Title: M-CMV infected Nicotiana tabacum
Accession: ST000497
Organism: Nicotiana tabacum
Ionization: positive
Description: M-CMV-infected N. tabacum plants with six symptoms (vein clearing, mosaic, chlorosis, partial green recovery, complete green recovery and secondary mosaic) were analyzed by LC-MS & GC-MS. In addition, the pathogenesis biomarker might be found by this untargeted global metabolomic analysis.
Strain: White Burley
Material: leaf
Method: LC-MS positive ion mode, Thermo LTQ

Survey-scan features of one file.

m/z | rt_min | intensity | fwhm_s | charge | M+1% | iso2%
361.0 | 0.62 | 2.7e4 | 2 | - | - | -
998.5 | 0.62 | 2.3e4 | 2 | - | - | -
678.6 | 0.62 | 2.1e4 | 4 | - | - | -
956.0 | 0.62 | 2.1e4 | 4 | 1 | 74 | -
946.8 | 0.62 | 2.0e4 | 3 | - | - | -
737.6 | 0.62 | 1.6e4 | 1 | - | - | -
872.7 | 0.62 | 1.6e4 | 5 | - | - | -
746.7 | 0.62 | 1.5e4 | 6 | - | - | -
542.2 | 0.63 | 6.6e4 | 3 | - | - | -
358.9 | 0.63 | 6.3e4 | 2 | - | - | -
275.0 | 0.63 | 5.9e4 | 3 | - | - | -
880.5 | 0.63 | 5.9e4 | 1 | - | - | -
610.6 | 0.63 | 5.6e4 | 3 | - | - | -
694.8 | 0.63 | 4.5e4 | 2 | - | - | -
528.8 | 0.63 | 4.5e4 | 2 | - | - | -
838.7 | 0.63 | 3.7e4 | 1 | - | - | -
882.6 | 0.63 | 2.8e4 | 2 | 1 | 77 | -
963.6 | 0.63 | 2.7e4 | 3 | - | - | -
586.6 | 0.63 | 2.6e4 | 2 | - | - | -
922.2 | 0.63 | 2.5e4 | 4 | - | - | -
669.6 | 0.63 | 2.5e4 | 5 | - | - | -
259.0 | 0.63 | 2.4e4 | 3 | - | - | -
671.6 | 0.63 | 2.4e4 | 3 | - | - | -
962.5 | 0.63 | 2.2e4 | 2 | - | - | -
755.7 | 0.63 | 2.1e4 | 3 | - | - | -
426.9 | 0.63 | 2.0e4 | 3 | - | - | -
694.0 | 0.63 | 1.6e4 | 2 | - | - | -
829.9 | 0.63 | 1.4e4 | 2 | - | - | -
716.6 | 0.63 | 6.4e4 | 2 | - | - | -
718.6 | 0.63 | 6.0e4 | 2 | - | - | -
634.8 | 0.63 | 5.7e4 | 2 | - | - | -
800.5 | 0.63 | 5.2e4 | 2 | - | - | -
464.9 | 0.63 | 5.0e4 | 2 | - | - | -
802.6 | 0.63 | 4.4e4 | 2 | - | - | -
798.6 | 0.63 | 4.3e4 | 2 | 1 | 67 | -
189.2 | 0.63 | 3.7e4 | 3 | - | - | -
886.4 | 0.63 | 3.4e4 | 1 | - | - | -
884.5 | 0.63 | 3.4e4 | 2 | 1 | 47 | -
966.4 | 0.63 | 3.2e4 | 2 | 1 | 42 | -
780.6 | 0.63 | 3.0e4 | 3 | 1 | 70 | -
587.8 | 0.63 | 2.6e4 | 3 | - | - | -
299.0 | 0.63 | 2.4e4 | 2 | - | - | -
535.0 | 0.63 | 2.2e4 | 2 | - | - | -
983.9 | 0.63 | 2.0e4 | 2 | - | - | -
674.3 | 0.63 | 1.8e4 | 4 | - | - | -
701.0 | 0.63 | 1.5e4 | 1 | - | - | -
190.3 | 0.63 | 1.4e4 | 2 | - | - | -
913.8 | 0.63 | 1.3e4 | 3 | - | - | -
865.6 | 0.63 | 1.3e4 | 3 | - | - | -
841.8 | 0.63 | 1.2e4 | 5 | - | - | -
918.7 | 0.63 | 1.2e4 | 4 | - | - | -
181.9 | 0.64 | 5.7e4 | 1 | - | - | -
223.1 | 0.64 | 4.4e4 | 2 | - | - | -
219.1 | 0.64 | 4.3e4 | 2 | - | - | -
144.0 | 0.64 | 4.2e4 | 2 | - | - | -
325.3 | 0.64 | 3.4e4 | 1 | - | - | -
344.9 | 0.64 | 3.4e4 | 3 | - | - | -
520.0 | 0.64 | 2.9e4 | 1 | - | - | -
958.3 | 0.64 | 2.8e4 | 2 | - | - | -
636.8 | 0.64 | 2.8e4 | 2 | - | - | -
867.0 | 0.64 | 2.7e4 | 2 | - | - | -
530.9 | 0.64 | 2.7e4 | 2 | - | - | -
905.5 | 0.64 | 2.5e4 | 3 | - | - | -
936.3 | 0.64 | 2.5e4 | 3 | - | - | -
237.3 | 0.64 | 2.4e4 | 1 | - | - | -
874.6 | 0.64 | 2.3e4 | 2 | - | - | -
750.0 | 0.64 | 2.3e4 | 2 | - | - | -
899.3 | 0.64 | 2.2e4 | 3 | 1 | 88 | -
762.9 | 0.64 | 2.1e4 | 5 | - | - | -
603.6 | 0.64 | 2.1e4 | 3 | - | - | -
613.7 | 0.64 | 2.1e4 | 1 | - | - | -
840.1 | 0.64 | 2.1e4 | 4 | - | - | -
973.6 | 0.64 | 2.1e4 | 3 | - | - | -
774.9 | 0.64 | 2.0e4 | 2 | 1 | 73 | -
552.8 | 0.64 | 2.0e4 | 1 | - | - | -
764.7 | 0.64 | 1.9e4 | 3 | - | - | -
927.4 | 0.64 | 1.9e4 | 2 | - | - | -
828.3 | 0.64 | 1.8e4 | 2 | - | - | -
777.5 | 0.64 | 1.8e4 | 3 | - | - | -
761.2 | 0.64 | 1.7e4 | 3 | - | - | -
752.0 | 0.64 | 1.7e4 | 7 | - | - | -
768.1 | 0.64 | 1.7e4 | 3 | - | - | -
805.5 | 0.64 | 1.6e4 | 3 | - | - | -
551.7 | 0.64 | 1.6e4 | 2 | - | - | -
996.7 | 0.64 | 1.6e4 | 7 | - | - | -
943.4 | 0.64 | 1.5e4 | 3 | - | - | -
743.8 | 0.64 | 1.4e4 | 3 | - | - | -
776.7 | 0.64 | 1.4e4 | 1 | - | - | -
565.1 | 0.64 | 1.3e4 | 2 | - | - | -
592.8 | 0.64 | 1.3e4 | 1 | - | - | -
662.9 | 0.64 | 1.3e4 | 3 | - | - | -
970.7 | 0.64 | 1.2e4 | 1 | - | - | -
857.1 | 0.64 | 1.2e4 | 3 | - | - | -
959.3 | 0.65 | 4.3e4 | 2 | 1 | 63 | -
194.0 | 0.65 | 4.2e4 | 2 | - | - | -
893.1 | 0.65 | 3.5e4 | 1 | 1 | 73 | -
918.1 | 0.65 | 3.1e4 | 3 | - | - | -
920.6 | 0.65 | 2.7e4 | 4 | - | - | -
939.0 | 0.65 | 2.7e4 | 2 | - | - | -
868.1 | 0.65 | 2.7e4 | 2 | - | - | -
819.9 | 0.65 | 2.6e4 | 3 | 1 | 63 | -
949.0 | 0.65 | 2.6e4 | 2 | 1 | 78 | -
901.5 | 0.65 | 2.5e4 | 2 | 1 | 86 | -
607.8 | 0.65 | 2.5e4 | 2 | - | - | -
937.6 | 0.65 | 2.4e4 | 2 | - | - | -
907.4 | 0.65 | 2.4e4 | 2 | - | - | -
930.8 | 0.65 | 2.2e4 | 3 | - | - | -
934.5 | 0.65 | 2.0e4 | 2 | - | - | -
790.7 | 0.65 | 2.0e4 | 3 | 1 | 63 | -
904.9 | 0.65 | 1.9e4 | 3 | - | - | -
429.1 | 0.65 | 1.9e4 | 2 | - | - | -
957.9 | 0.65 | 1.9e4 | 3 | - | - | -
993.2 | 0.65 | 1.8e4 | 3 | - | - | -
222.0 | 0.65 | 1.6e4 | 3 | - | - | -
830.7 | 0.65 | 1.6e4 | 6 | - | - | -
850.1 | 0.65 | 1.6e4 | 2 | - | - | -
738.5 | 0.65 | 1.6e4 | 2 | - | - | -
932.4 | 0.65 | 1.4e4 | 3 | - | - | -
833.5 | 0.65 | 1.4e4 | 3 | - | - | -
731.9 | 0.65 | 1.4e4 | 4 | 1 | 67 | -
815.4 | 0.65 | 1.3e4 | 2 | - | - | -
733.9 | 0.65 | 1.3e4 | 2 | - | - | -
304.3 | 0.65 | 6.2e4 | 1 | - | - | -
950.6 | 0.65 | 4.2e4 | 2 | 1 | 59 | -
859.0 | 0.65 | 3.9e4 | 1 | - | - | -
857.8 | 0.65 | 3.9e4 | 3 | - | - | -
924.2 | 0.65 | 3.9e4 | 3 | 1 | 73 | -
844.1 | 0.65 | 3.8e4 | 3 | 1 | 38 | -
782.6 | 0.65 | 3.5e4 | 1 | - | - | -
999.1 | 0.65 | 3.4e4 | 1 | - | - | -
329.9 | 0.65 | 3.2e4 | 1 | - | - | -
788.7 | 0.65 | 3.1e4 | 2 | 1 | 38 | -
748.7 | 0.65 | 2.7e4 | 4 | - | - | -
985.8 | 0.65 | 2.6e4 | 1 | 1 | 79 | -
989.6 | 0.65 | 2.4e4 | 3 | - | - | -
991.4 | 0.65 | 2.3e4 | 2 | - | - | -
829.2 | 0.65 | 2.3e4 | 4 | - | - | -
994.9 | 0.65 | 2.1e4 | 2 | - | - | -
852.3 | 0.65 | 2.1e4 | 2 | - | - | -
766.2 | 0.65 | 2.1e4 | 3 | - | - | -
683.3 | 0.65 | 2.0e4 | 2 | - | - | -
179.2 | 0.65 | 2.0e4 | 2 | - | - | -
849.7 | 0.65 | 2.0e4 | 2 | - | - | -
582.2 | 0.65 | 1.9e4 | 2 | - | - | -
942.8 | 0.65 | 1.9e4 | 3 | - | - | -
576.3 | 0.65 | 1.4e4 | 2 | - | - | -
968.7 | 0.65 | 1.4e4 | 3 | - | - | -
917.6 | 0.65 | 1.2e4 | 2 | - | - | -
969.7 | 0.66 | 3.5e4 | 1 | - | - | -
921.3 | 0.66 | 3.3e4 | 2 | - | - | -
571.6 | 0.66 | 2.9e4 | 2 | - | - | -
972.5 | 0.66 | 2.8e4 | 4 | - | - | -
729.7 | 0.66 | 2.7e4 | 2 | - | - | -
933.7 | 0.66 | 2.0e4 | 5 | - | - | -
889.1 | 0.66 | 1.9e4 | 1 | - | - | -
915.6 | 0.66 | 1.8e4 | 3 | - | - | -
983.5 | 0.66 | 1.4e4 | 5 | - | - | -
536.9 | 0.66 | 1.2e4 | 2 | - | - | -
428.2 | 0.66 | 1.2e4 | 2 | - | - | -
536.5 | 0.67 | 2.6e4 | 5 | - | - | -
438.6 | 0.67 | 1.7e4 | 1 | - | - | -
407.1 | 0.67 | 1.3e4 | 2 | - | - | -
277.1 | 0.67 | 2.8e4 | 2 | - | - | -
319.9 | 0.67 | 2.5e4 | 3 | - | - | -
323.0 | 0.67 | 1.6e4 | 3 | - | - | -
489.0 | 0.67 | 1.4e4 | 2 | - | - | -
189.1 | 0.68 | 5.1e4 | 2 | - | - | -
306.2 | 0.68 | 4.4e4 | 2 | - | - | -
333.2 | 0.68 | 4.2e4 | 2 | - | - | -
250.0 | 0.68 | 4.1e4 | 3 | - | - | -
334.2 | 0.68 | 4.1e4 | 4 | - | - | -
295.8 | 0.68 | 1.6e4 | 4 | - | - | -
201.2 | 0.69 | 6.8e4 | 3 | - | - | -
152.1 | 0.69 | 6.4e4 | 3 | - | - | -
338.3 | 0.69 | 5.2e4 | 2 | - | - | -
220.0 | 0.69 | 4.7e4 | 3 | - | - | -
355.3 | 0.69 | 3.6e4 | 2 | - | - | -
300.0 | 0.69 | 3.3e4 | 2 | - | - | -
368.0 | 0.69 | 2.8e4 | 2 | 1 | 27 | -
290.2 | 0.69 | 2.6e4 | 1 | - | - | -
89.0 | 0.69 | 1.8e4 | 26 | - | - | -
349.0 | 0.69 | 1.8e4 | 3 | - | - | -
327.9 | 0.69 | 1.5e4 | 2 | - | - | -
367.1 | 0.69 | 1.2e4 | 4 | - | - | -
343.2 | 0.69 | 1.1e4 | 3 | - | - | -
332.1 | 0.69 | 4.8e4 | 3 | - | - | -
194.9 | 0.69 | 4.4e4 | 3 | - | - | -
246.3 | 0.69 | 2.9e4 | 1 | - | - | -
219.1 | 0.69 | 2.2e4 | 4 | - | - | -
331.4 | 0.69 | 1.7e4 | 2 | - | - | -
296.2 | 0.69 | 1.5e4 | 3 | - | - | -
392.1 | 0.69 | 1.3e4 | 4 | - | - | -
348.4 | 0.69 | 1.1e4 | 2 | - | - | -
181.1 | 0.70 | 6.2e4 | 30 | - | - | -
166.1 | 0.70 | 4.7e4 | 2 | - | - | -
325.1 | 0.70 | 2.8e4 | 2 | 1 | 24 | -
248.2 | 0.70 | 2.5e4 | 3 | - | - | -
114.1 | 0.70 | 2.3e4 | 3 | - | - | -
346.1 | 0.70 | 2.2e4 | 2 | 1 | 37 | -
221.1 | 0.70 | 2.2e4 | 3 | - | - | -
140.1 | 0.70 | 1.9e4 | 5 | - | - | -
213.0 | 0.70 | 1.8e4 | 3 | - | - | -
285.1 | 0.70 | 1.5e4 | 6 | - | - | -
97.0 | 0.70 | 1.5e4 | 26 | - | - | -
159.1 | 0.71 | 5.5e4 | 2 | - | - | -
180.2 | 0.71 | 4.7e4 | 4 | - | - | -
144.3 | 0.71 | 2.3e4 | 3 | - | - | -
108.0 | 0.71 | 1.4e4 | 8 | - | - | -
305.2 | 0.72 | 1.5e4 | 2 | - | - | -
256.1 | 0.72 | 1.5e4 | 6 | - | - | -
298.2 | 0.72 | 1.2e4 | 2 | - | - | -
100.0 | 0.72 | 5.8e4 | 2 | - | - | -
129.1 | 0.72 | 4.1e4 | 4 | - | - | -
127.1 | 0.72 | 2.1e4 | 15 | - | - | -
217.1 | 0.72 | 1.2e4 | 8 | - | - | -
179.2 | 0.73 | 4.2e4 | 2 | - | - | -
91.9 | 0.73 | 2.4e4 | 16 | - | - | -
160.1 | 0.73 | 6.9e4 | 2 | - | - | -
360.1 | 0.73 | 3.3e4 | 6 | - | - | -
111.0 | 0.73 | 2.9e4 | 3 | - | - | -
110.1 | 0.73 | 2.4e4 | 4 | - | - | -
125.0 | 0.73 | 2.0e4 | 5 | - | - | -
373.3 | 0.74 | 4.6e4 | 3 | - | - | -
488.6 | 0.74 | 1.3e4 | 2 | - | - | -
113.1 | 0.75 | 2.3e4 | 17 | - | - | -
393.9 | 0.75 | 1.5e4 | 3 | - | - | -
372.3 | 0.75 | 1.4e4 | 3 | - | - | -
489.1 | 0.75 | 1.1e4 | 3 | - | - | -
416.9 | 0.75 | 5.0e4 | 3 | 1 | 13 | 7
222.1 | 0.75 | 2.6e4 | 5 | - | - | -
269.0 | 0.75 | 2.2e4 | 3 | - | - | -
308.0 | 0.76 | 3.3e4 | 2 | - | - | -
115.1 | 0.76 | 2.9e4 | 9 | - | - | -
162.3 | 0.76 | 2.8e4 | 3 | - | - | -
417.1 | 0.76 | 2.7e4 | 3 | 1 | 24 | -
255.2 | 0.76 | 1.9e4 | 3 | - | - | -
370.3 | 0.76 | 1.6e4 | 2 | - | - | -
197.3 | 0.76 | 1.3e4 | 5 | - | - | -
291.1 | 0.76 | 1.3e4 | 5 | - | - | -
143.1 | 0.78 | 2.1e4 | 27 | - | - | -
225.0 | 0.79 | 5.4e4 | 2 | - | - | -
309.8 | 0.79 | 1.4e4 | 2 | - | - | -
228.1 | 0.79 | 1.3e4 | 9 | - | - | -
215.1 | 0.80 | 1.7e4 | 4 | - | - | -
224.2 | 0.80 | 1.6e4 | 7 | - | - | -
165.1 | 0.80 | 1.5e4 | 15 | - | - | -
240.1 | 0.81 | 1.6e4 | 3 | - | - | -
402.1 | 0.81 | 1.2e4 | 3 | - | - | -
302.2 | 0.81 | 1.2e4 | 4 | - | - | -
325.0 | 0.81 | 1.1e4 | 3 | - | - | -
522.1 | 0.82 | 4.6e4 | 4 | 1 | 21 | 11
701.8 | 0.82 | 2.1e4 | 3 | 1 | 55 | -
244.2 | 0.82 | 1.7e4 | 2 | - | - | -
474.8 | 0.82 | 4.4e4 | 3 | 1 | 20 | 11
590.1 | 0.82 | 1.9e4 | 2 | - | - | -
676.9 | 0.82 | 1.7e4 | 2 | - | - | -
533.5 | 0.82 | 1.6e4 | 2 | - | - | -
265.3 | 0.82 | 1.6e4 | 4 | - | - | -
517.0 | 0.82 | 1.6e4 | 2 | 1 | 23 | -
441.1 | 0.82 | 1.4e4 | 2 | - | - | -
704.7 | 0.82 | 1.3e4 | 3 | 1 | 30 | 29
365.2 | 0.82 | 1.2e4 | 3 | 1 | 31 | -
277.3 | 0.83 | 4.0e4 | 2 | - | - | -
269.2 | 0.83 | 2.0e4 | 2 | - | - | -
589.3 | 0.83 | 1.4e4 | 2 | - | - | -
306.2 | 0.85 | 1.2e4 | 3 | - | - | -
151.1 | 0.85 | 4.2e4 | 12 | - | - | -
250.0 | 0.85 | 1.2e4 | 9 | - | - | -
172.1 | 0.86 | 5.7e4 | 3 | - | - | -
182.1 | 0.86 | 5.0e4 | 5 | - | - | -
101.0 | 0.86 | 4.8e4 | 30 | - | - | -
264.3 | 0.86 | 3.4e4 | 2 | - | - | -
273.1 | 0.86 | 2.5e4 | 2 | - | - | -
190.1 | 0.86 | 1.7e4 | 6 | - | - | -
683.6 | 0.86 | 1.4e4 | 1 | - | - | -
684.2 | 0.87 | 6.3e4 | 2 | 1 | 27 | 9
272.2 | 0.87 | 4.8e4 | 2 | - | - | -
380.1 | 0.87 | 1.3e4 | 3 | - | - | -
267.1 | 0.87 | 1.9e4 | 3 | - | - | -
445.1 | 0.87 | 1.3e4 | 5 | - | - | -
320.0 | 0.87 | 1.2e4 | 4 | - | - | -
436.8 | 0.88 | 2.8e4 | 3 | 1 | 15 | -
249.1 | 0.88 | 2.1e4 | 5 | - | - | -
265.9 | 0.88 | 1.5e4 | 7 | - | - | -
167.1 | 0.89 | 3.2e4 | 23 | - | - | -
173.0 | 0.89 | 2.3e4 | 7 | - | - | -
472.8 | 0.89 | 2.1e4 | 3 | 1 | 24 | -
123.1 | 0.89 | 2.0e4 | 8 | - | - | -
325.1 | 0.89 | 1.7e4 | 3 | - | - | -
160.2 | 0.89 | 1.6e4 | 4 | - | - | -
157.0 | 0.89 | 4.7e4 | 5 | - | - | -
340.2 | 0.89 | 3.2e4 | 3 | - | - | -
441.0 | 0.89 | 1.6e4 | 3 | - | - | -
456.9 | 0.89 | 1.3e4 | 3 | 1 | 38 | -
610.2 | 0.90 | 1.8e4 | 2 | - | - | -
247.4 | 0.91 | 3.0e4 | 3 | - | - | -
237.0 | 0.91 | 2.1e4 | 3 | - | - | -
307.1 | 0.91 | 1.4e4 | 4 | 1 | 31 | -
270.1 | 0.91 | 1.4e4 | 3 | - | - | -
209.0 | 0.91 | 3.7e4 | 2 | - | - | -
413.9 | 0.91 | 2.6e4 | 2 | 1 | 25 | -
195.9 | 0.91 | 2.4e4 | 12 | - | - | -
246.2 | 0.91 | 2.1e4 | 3 | - | - | -
368.9 | 0.91 | 1.9e4 | 2 | - | - | -
684.2 | 0.92 | 4.8e4 | 2 | 1 | 27 | -
271.2 | 0.92 | 1.9e4 | 3 | - | - | -
234.1 | 0.92 | 1.7e4 | 13 | - | - | -
292.1 | 0.92 | 1.5e4 | 3 | - | - | -
263.1 | 0.92 | 1.5e4 | 4 | - | - | -
667.0 | 0.92 | 1.2e4 | 2 | 1 | 33 | -
132.2 | 0.93 | 3.5e4 | 2 | - | - | -
200.1 | 0.93 | 2.4e4 | 2 | - | - | -
303.0 | 0.93 | 2.1e4 | 2 | - | - | -
212.0 | 0.93 | 1.7e4 | 2 | - | - | -
88.0 | 0.94 | 3.9e4 | 28 | - | - | -
395.2 | 0.96 | 2.4e4 | 2 | - | - | -
396.0 | 0.96 | 5.1e4 | 2 | 1 | 24 | 9
487.1 | 0.96 | 5.1e4 | 2 | - | - | -
178.0 | 0.96 | 1.7e4 | 5 | - | - | -
220.1 | 0.97 | 3.8e4 | 2 | - | - | -
361.0 | 0.97 | 1.5e4 | 2 | - | - | -
233.1 | 0.98 | 1.6e4 | 4 | - | - | -
300.1 | 0.98 | 1.3e4 | 3 | - | - | -
177.1 | 0.98 | 1.2e4 | 8 | - | - | -
219.1 | 0.99 | 4.9e4 | 3 | - | - | -
174.1 | 1.00 | 2.3e4 | 3 | - | - | -
477.4 | 1.00 | 1.6e4 | 2 | 1 | 32 | -
186.1 | 1.00 | 4.5e4 | 6 | - | - | -
346.0 | 1.00 | 2.0e4 | 2 | 1 | 25 | -
217.1 | 1.01 | 1.5e4 | 5 | - | - | -
86.1 | 1.02 | 2.2e4 | 2 | - | - | -
295.3 | 1.03 | 2.0e4 | 8 | - | - | -
162.2 | 1.03 | 1.8e4 | 9 | - | - | -
192.1 | 1.05 | 3.6e4 | 4 | - | - | -
705.1 | 1.05 | 1.2e4 | 5 | - | - | -
194.1 | 1.05 | 2.2e4 | 3 | - | - | -
164.1 | 1.06 | 3.4e4 | 14 | - | - | -
238.1 | 1.06 | 2.0e4 | 4 | - | - | -
286.8 | 1.07 | 2.4e4 | 5 | - | - | -
245.1 | 1.07 | 1.9e4 | 2 | - | - | -
447.5 | 1.08 | 2.5e4 | 2 | - | - | -
230.1 | 1.08 | 1.2e4 | 5 | - | - | -
338.3 | 1.08 | 5.1e4 | 2 | - | - | -
242.9 | 1.08 | 3.8e4 | 2 | - | - | -
448.1 | 1.08 | 2.5e4 | 2 | - | - | -
317.1 | 1.08 | 2.3e4 | 2 | - | - | -
318.0 | 1.08 | 1.2e4 | 3 | - | - | -
297.0 | 1.09 | 5.3e4 | 2 | 1 | 21 | -
221.3 | 1.09 | 1.4e4 | 3 | - | - | -
284.1 | 1.09 | 1.3e4 | 3 | - | - | -
221.9 | 1.10 | 5.4e4 | 2 | - | - | -
427.0 | 1.10 | 3.8e4 | 2 | - | - | -
295.9 | 1.10 | 2.4e4 | 8 | - | - | -
258.4 | 1.10 | 2.0e4 | 1 | - | - | -
232.0 | 1.10 | 1.3e4 | 3 | - | - | -
130.1 | 1.10 | 5.5e4 | 2 | - | - | -
286.4 | 1.11 | 2.0e4 | 2 | - | - | -
263.2 | 1.11 | 1.6e4 | 2 | - | - | -
431.0 | 1.12 | 5.0e4 | 2 | 1 | 23 | -
608.0 | 1.12 | 3.3e4 | 2 | - | - | -
225.2 | 1.12 | 3.3e4 | 2 | - | - | -
175.1 | 1.12 | 2.8e4 | 3 | - | - | -
303.3 | 1.12 | 2.6e4 | 2 | - | - | -
142.2 | 1.12 | 2.5e4 | 3 | - | - | -
663.6 | 1.12 | 2.0e4 | 2 | - | - | -
542.9 | 1.12 | 1.9e4 | 3 | 1 | 27 | -
664.7 | 1.12 | 1.6e4 | 3 | - | - | -
213.0 | 1.12 | 1.6e4 | 3 | - | - | -
610.8 | 1.12 | 1.5e4 | 2 | 1 | 33 | -
226.0 | 1.12 | 6.0e4 | 2 | - | - | -
402.6 | 1.12 | 4.0e4 | 2 | 1 | 21 | 26
107.1 | 1.12 | 2.7e4 | 2 | - | - | -
510.0 | 1.12 | 2.5e4 | 2 | - | - | -
511.0 | 1.12 | 2.4e4 | 2 | - | - | -
391.2 | 1.12 | 2.3e4 | 4 | - | - | -
657.5 | 1.12 | 1.9e4 | 2 | - | - | -
174.2 | 1.12 | 1.8e4 | 3 | - | - | -
513.0 | 1.12 | 1.6e4 | 2 | - | - | -
475.7 | 1.12 | 1.5e4 | 2 | - | - | -
607.0 | 1.12 | 1.2e4 | 2 | - | - | -
285.2 | 1.12 | 1.2e4 | 5 | - | - | -
124.0 | 1.13 | 6.7e4 | 3 | - | - | -
402.9 | 1.13 | 2.5e4 | 3 | 1 | 34 | -
359.2 | 1.13 | 1.5e4 | 3 | - | - | -
301.3 | 1.14 | 1.7e4 | 3 | - | - | -
302.1 | 1.14 | 1.7e4 | 2 | - | - | -
253.9 | 1.14 | 3.9e4 | 2 | 1 | 25 | -
338.4 | 1.14 | 3.1e4 | 4 | - | - | -
319.1 | 1.14 | 1.8e4 | 3 | - | - | -
253.1 | 1.14 | 1.5e4 | 9 | - | - | -
392.1 | 1.14 | 1.3e4 | 4 | - | - | -
356.1 | 1.15 | 3.6e4 | 1 | 1 | 29 | -
215.2 | 1.15 | 2.9e4 | 2 | - | - | -
286.2 | 1.15 | 1.8e4 | 2 | - | - | -
216.2 | 1.15 | 1.7e4 | 2 | - | - | -
229.2 | 1.15 | 1.5e4 | 3 | - | - | -
106.1 | 1.16 | 3.3e4 | 2 | - | - | -
264.1 | 1.16 | 1.3e4 | 2 | - | - | -
245.8 | 1.17 | 3.0e4 | 5 | - | - | -
314.1 | 1.17 | 2.7e4 | 3 | - | - | -
